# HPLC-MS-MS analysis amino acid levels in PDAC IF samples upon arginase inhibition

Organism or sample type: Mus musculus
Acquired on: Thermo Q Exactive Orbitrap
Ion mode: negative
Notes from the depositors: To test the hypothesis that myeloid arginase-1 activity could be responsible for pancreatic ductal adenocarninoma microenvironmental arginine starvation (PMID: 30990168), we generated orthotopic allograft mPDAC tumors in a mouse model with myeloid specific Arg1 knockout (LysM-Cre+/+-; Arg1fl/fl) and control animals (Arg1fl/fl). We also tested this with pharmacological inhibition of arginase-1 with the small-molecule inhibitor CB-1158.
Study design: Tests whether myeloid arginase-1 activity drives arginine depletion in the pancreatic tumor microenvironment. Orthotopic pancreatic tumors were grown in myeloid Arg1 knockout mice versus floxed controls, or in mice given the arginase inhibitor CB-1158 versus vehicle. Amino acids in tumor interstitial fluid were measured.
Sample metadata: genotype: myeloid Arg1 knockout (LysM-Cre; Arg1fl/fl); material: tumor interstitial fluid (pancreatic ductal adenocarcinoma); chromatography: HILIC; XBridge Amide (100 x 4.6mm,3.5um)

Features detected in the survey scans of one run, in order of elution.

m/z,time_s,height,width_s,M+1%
238.9939,464,5.6e4,16,-
150.0482,464,5.6e4,11,-
210.9895,464,4.5e4,14,-
121.0392,464,4.4e4,10,-
206.9965,464,4.1e4,9,-
138.0935,464,3.8e4,18,-
153.0542,465,7.5e5,11,-
87.0454,465,7.2e5,10,-
150.0396,465,3.8e5,11,-
367.1363,465,2.9e5,9,-
236.0605,465,2.8e5,10,-
267.0356,465,2.8e5,10,-
328.0743,465,2.6e5,9,-
249.0252,465,2.6e5,10,-
252.0345,465,2.5e5,10,-
241.0927,465,2.3e5,17,-
296.0987,465,2.3e5,9,-
346.0848,465,2.1e5,7,-
227.0772,465,1.7e5,10,-
174.0127,465,1.6e5,23,-
155.0570,465,1.5e5,7,-
322.0601,465,1.4e5,7,-
246.0205,465,1.4e5,10,-
298.1143,465,1.4e5,9,-
125.9000,465,1.4e5,27,-
197.0667,465,1.3e5,11,-
340.0713,465,1.3e5,7,-
300.1121,465,1.2e5,7,-
124.9880,465,1.2e5,21,-
377.1638,465,1.1e5,7,-
188.0200,465,1.0e5,15,-
369.1517,465,9.9e4,9,-
312.0470,465,8.2e4,7,-
223.9966,465,6.3e4,20,-
306.0331,465,4.8e4,9,-
194.9557,465,4.1e4,9,-
89.0466,467,6.6e5,6,-
173.0262,467,4.5e5,10,-
211.0824,467,2.5e5,11,-
306.1261,467,2.5e5,7,-
